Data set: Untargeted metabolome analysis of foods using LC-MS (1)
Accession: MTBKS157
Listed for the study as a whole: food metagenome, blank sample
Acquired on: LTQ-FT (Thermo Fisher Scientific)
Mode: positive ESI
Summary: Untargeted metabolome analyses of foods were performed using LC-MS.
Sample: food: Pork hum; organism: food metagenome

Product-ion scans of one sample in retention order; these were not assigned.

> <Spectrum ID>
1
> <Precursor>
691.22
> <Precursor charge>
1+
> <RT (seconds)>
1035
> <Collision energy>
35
m/e        Int.
=====================
654.9553   41
571.9284   76
530.3648   96
529.2501   999
510.4443   65
509.3440   280
367.3395   331
348.2075   39
347.0923   98

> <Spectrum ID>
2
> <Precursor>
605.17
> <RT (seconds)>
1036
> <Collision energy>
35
m/e        Int.
=====================
596.6365   659
587.3204   279
583.6140   76
578.9254   656
575.4324   298
568.7819   136
562.6163   135
556.0786   417
546.2341   223
545.5096   451
540.3009   184
531.0636   215
530.2297   62
529.2697   999
513.8718   508
506.8333   941
499.9516   352
486.2474   63
484.0775   166
474.1961   165
443.1033   710
442.3971   124
433.2661   533
425.0215   78
422.4861   459
421.2247   164
404.7756   310
403.1841   68
396.2473   341
362.1562   304
344.9293   907
330.1911   275
324.9266   211
261.0435   346
242.9227   72
183.1281   487

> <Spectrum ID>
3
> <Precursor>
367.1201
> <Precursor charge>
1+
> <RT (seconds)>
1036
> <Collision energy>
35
m/e        Int.
=====================
205.0596   999

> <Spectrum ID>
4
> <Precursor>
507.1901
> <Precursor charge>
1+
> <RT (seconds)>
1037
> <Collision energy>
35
m/e        Int.
=====================
488.9516   40
471.1005   29
458.9503   42
395.0577   22
389.3180   79
371.0052   32
367.2054   999
345.0774   44
325.3035   43
183.1636   167

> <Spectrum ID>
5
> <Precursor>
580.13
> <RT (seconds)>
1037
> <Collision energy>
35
m/e        Int.
=====================
552.4518   31
531.5233   44
484.2917   37
418.0995   999
398.1625   109
338.2311   63
316.1486   22
296.2567   35
253.9411   49
235.8617   28
182.8101   46

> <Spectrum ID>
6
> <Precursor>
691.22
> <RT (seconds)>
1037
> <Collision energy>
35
m/e        Int.
=====================
629.8310   23
572.9933   21
530.3463   175
529.1961   999
510.2181   32
509.3068   329
367.2490   255
347.1946   48

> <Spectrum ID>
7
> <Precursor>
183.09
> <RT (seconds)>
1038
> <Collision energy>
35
m/e        Int.
=====================
164.9043   999
146.8411   547
141.8936   60
128.9618   112

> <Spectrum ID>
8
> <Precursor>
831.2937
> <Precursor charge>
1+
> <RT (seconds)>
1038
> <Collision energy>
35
m/e        Int.
=====================
770.6857   999
713.4702   365
557.3118   771
487.2161   485

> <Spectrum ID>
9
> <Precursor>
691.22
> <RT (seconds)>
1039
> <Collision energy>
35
m/e        Int.
=====================
674.0541   37
530.2463   370
529.2199   999
509.4246   585
488.6598   23
400.2783   24
367.0334   82
347.2999   85
328.0659   26

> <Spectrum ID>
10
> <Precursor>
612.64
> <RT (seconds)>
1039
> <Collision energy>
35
m/e        Int.
=====================
595.3832   167
592.1259   53
552.2927   85
523.1732   396
522.0901   144
520.5829   237
497.7135   281
493.8178   53
485.8939   112
474.9996   123
460.3657   175
430.1500   717
412.1345   365
405.2499   69
387.3200   74
373.9094   166
367.0394   999
353.0941   58
350.1974   117
268.1794   289
183.0132   127

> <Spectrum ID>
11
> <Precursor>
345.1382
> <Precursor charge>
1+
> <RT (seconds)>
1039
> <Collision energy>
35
m/e        Int.
=====================
335.1431   986
328.2645   759
315.0936   116
305.1044   447
304.0151   203
299.9867   110
258.2679   177
256.1068   383
253.0464   189
246.0454   303
227.8286   245
226.2149   678
217.0810   264
206.0143   58
203.9510   40
186.1330   94
184.0552   999
182.8406   785
164.0054   241
162.9470   546
149.0132   99
147.0521   176
140.0604   154
133.9546   228

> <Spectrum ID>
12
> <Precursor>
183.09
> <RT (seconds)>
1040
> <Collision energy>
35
m/e        Int.
=====================
164.9969   999
146.9295   478
141.9100   67
128.9843   101

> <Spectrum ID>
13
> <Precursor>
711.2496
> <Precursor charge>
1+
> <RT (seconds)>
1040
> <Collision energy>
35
m/e        Int.
=====================
692.3112   22
367.2309   999

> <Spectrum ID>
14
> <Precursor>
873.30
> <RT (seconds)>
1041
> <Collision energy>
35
m/e        Int.
=====================
870.0733   39
846.8259   165
810.5313   999
775.4700   234
624.3575   105
529.2647   126
469.0665   409

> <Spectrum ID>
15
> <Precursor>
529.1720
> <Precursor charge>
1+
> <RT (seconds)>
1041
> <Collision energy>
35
m/e        Int.
=====================
511.8927   37
369.1307   70
368.2812   309
367.1987   999
349.3256   24
348.1349   47
347.1935   304
205.0364   48

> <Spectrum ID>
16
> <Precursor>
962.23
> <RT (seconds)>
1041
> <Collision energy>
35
m/e        Int.
=====================
900.0654   999

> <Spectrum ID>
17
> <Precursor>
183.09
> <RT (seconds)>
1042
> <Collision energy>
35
m/e        Int.
=====================
164.9335   999
146.9133   533
141.9375   37
128.8887   115

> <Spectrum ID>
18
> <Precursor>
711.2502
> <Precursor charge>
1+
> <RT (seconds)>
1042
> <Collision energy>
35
m/e        Int.
=====================
369.0889   65
367.2253   999
316.6133   67

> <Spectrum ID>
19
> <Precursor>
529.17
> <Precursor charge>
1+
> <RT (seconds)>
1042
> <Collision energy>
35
m/e        Int.
=====================
368.2183   74
367.1786   999
347.0964   290
205.1567   76

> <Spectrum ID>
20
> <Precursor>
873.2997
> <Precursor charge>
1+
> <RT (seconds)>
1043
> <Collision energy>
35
m/e        Int.
=====================
540.3666   696
367.0502   999

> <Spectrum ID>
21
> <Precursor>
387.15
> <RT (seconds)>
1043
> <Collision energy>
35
m/e        Int.
=====================
369.2515   255
368.4482   31
305.7545   335
296.9515   103
271.0164   218
268.8545   90
256.1994   278
205.1249   999

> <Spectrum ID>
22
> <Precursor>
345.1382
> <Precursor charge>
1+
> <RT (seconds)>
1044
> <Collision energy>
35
m/e        Int.
=====================
328.1984   29
327.0740   30
325.0517   32
309.3835   24
182.9959   999
164.9224   126
162.9768   210

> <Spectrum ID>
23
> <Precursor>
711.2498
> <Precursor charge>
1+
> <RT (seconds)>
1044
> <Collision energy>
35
m/e        Int.
=====================
693.5327   53
675.4252   33
567.3324   56
531.0857   33
453.7816   49
413.1885   25
367.2943   999

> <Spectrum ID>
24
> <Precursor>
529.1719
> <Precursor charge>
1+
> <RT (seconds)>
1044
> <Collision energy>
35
m/e        Int.
=====================
368.2773   79
367.2651   999
347.1064   286
204.9966   53

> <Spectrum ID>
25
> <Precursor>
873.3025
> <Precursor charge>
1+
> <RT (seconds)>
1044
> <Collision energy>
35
m/e        Int.
=====================
855.1253   333
837.1577   191
799.5966   650
711.2504   486
704.6878   869
690.9499   387
654.1890   279
529.0426   999
494.0377   656
314.0332   98

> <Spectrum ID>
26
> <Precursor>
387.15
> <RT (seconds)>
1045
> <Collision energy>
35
m/e        Int.
=====================
369.2075   302
367.2293   25
351.0688   33
348.1286   38
340.7605   54
338.8154   99
329.2072   32
327.0206   112
296.9569   146
279.0207   38
271.1057   47
270.3292   23
247.1290   53
205.0414   999
187.1112   37
170.7913   113
147.1062   58

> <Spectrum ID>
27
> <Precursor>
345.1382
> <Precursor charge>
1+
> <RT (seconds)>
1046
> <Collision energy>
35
m/e        Int.
=====================
325.3546   213
315.2665   43
279.3372   115
277.1891   32
235.0996   37
227.1980   24
183.0776   999
162.9568   141
128.8903   81

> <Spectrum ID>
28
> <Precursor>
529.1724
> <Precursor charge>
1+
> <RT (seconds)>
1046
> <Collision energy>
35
m/e        Int.
=====================
368.2855   46
367.2267   999
348.1910   32
347.1020   270
205.0064   64

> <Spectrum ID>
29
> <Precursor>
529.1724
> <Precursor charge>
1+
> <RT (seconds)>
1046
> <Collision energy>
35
m/e        Int.
=====================
463.0971   22
369.2468   22
368.2174   142
367.2571   999
348.1959   31
347.1659   208
205.1523   71

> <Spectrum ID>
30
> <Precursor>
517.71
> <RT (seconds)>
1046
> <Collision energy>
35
m/e        Int.
=====================
508.9899   73
499.1263   69
457.0662   26
444.4181   44
428.1520   34
424.5062   20
420.2925   143
419.2416   398
400.1603   32
399.2023   999
381.8927   23
381.1698   52
368.0887   31
367.1381   37
354.8443   348
345.2881   21
338.9894   65
337.1594   33
336.0800   50
334.9642   630
309.0742   24
308.3068   27
298.3338   23
297.1727   165
275.2842   61
173.0453   50

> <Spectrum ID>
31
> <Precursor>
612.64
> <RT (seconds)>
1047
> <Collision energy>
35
m/e        Int.
=====================
577.3165   299
531.6566   999
506.4904   826
424.8874   161
345.0207   340

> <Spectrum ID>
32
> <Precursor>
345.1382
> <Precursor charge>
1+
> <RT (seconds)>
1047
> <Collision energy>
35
m/e        Int.
=====================
327.1440   76
325.2120   37
273.2433   27
182.9858   999
164.9499   100
162.9788   220
147.0234   78

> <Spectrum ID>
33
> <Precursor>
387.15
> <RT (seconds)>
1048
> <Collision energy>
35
m/e        Int.
=====================
368.9918   739
351.1385   50
343.7729   180
205.1289   999

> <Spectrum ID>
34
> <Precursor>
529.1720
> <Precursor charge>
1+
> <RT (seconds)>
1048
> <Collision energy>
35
m/e        Int.
=====================
368.2283   209
367.1930   999
348.2672   84
347.1437   275
205.1120   43

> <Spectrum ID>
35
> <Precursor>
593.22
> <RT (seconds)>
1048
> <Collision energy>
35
m/e        Int.
=====================
557.2601   327
533.5734   30
505.1689   50
503.1498   66
495.2952   217
451.4672   61
449.1153   99
441.9279   188
389.3123   36
367.1895   889
355.1213   149
249.2382   999

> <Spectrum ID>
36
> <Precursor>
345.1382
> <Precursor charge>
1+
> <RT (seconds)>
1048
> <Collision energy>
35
m/e        Int.
=====================
336.7333   327
334.1744   133
328.1140   120
327.2605   147
322.0813   51
310.2555   106
300.0405   171
278.2088   159
272.2558   77
248.1938   39
226.1434   241
217.0056   131
213.0490   191
183.9501   999
183.0514   983
133.9612   298

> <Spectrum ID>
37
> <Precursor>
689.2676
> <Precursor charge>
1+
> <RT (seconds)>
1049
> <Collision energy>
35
m/e        Int.
=====================
671.3981   43
651.4706   251
640.6470   117
629.2410   472
609.3813   54
590.6963   179
583.3235   96
542.4240   59
527.2327   999
509.3329   541
467.2903   74
365.0413   241
349.1008   67
347.0419   197

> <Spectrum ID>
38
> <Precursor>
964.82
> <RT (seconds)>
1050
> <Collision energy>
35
m/e        Int.
=====================
923.3962   999
906.1126   329
722.6862   442
629.2134   306
448.1899   817

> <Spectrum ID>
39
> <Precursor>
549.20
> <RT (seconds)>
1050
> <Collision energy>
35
m/e        Int.
=====================
532.2040   178
531.3229   999
513.1883   612
501.4748   167
494.8192   156
473.2770   521
460.4872   245
456.8513   279
429.1229   219
387.3642   369
364.3651   219
357.8525   200
323.9915   257
285.0958   399
205.0118   220

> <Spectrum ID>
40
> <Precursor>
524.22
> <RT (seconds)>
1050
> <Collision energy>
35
m/e        Int.
=====================
507.2587   840
506.6120   999
505.2277   119
503.5886   29
488.2108   202
435.1860   96
434.4701   24
415.6507   44
403.9319   93
378.2977   170
368.0989   33
362.1912   239
345.0698   303
324.3320   51
244.2961   85
226.0540   47
182.7854   100
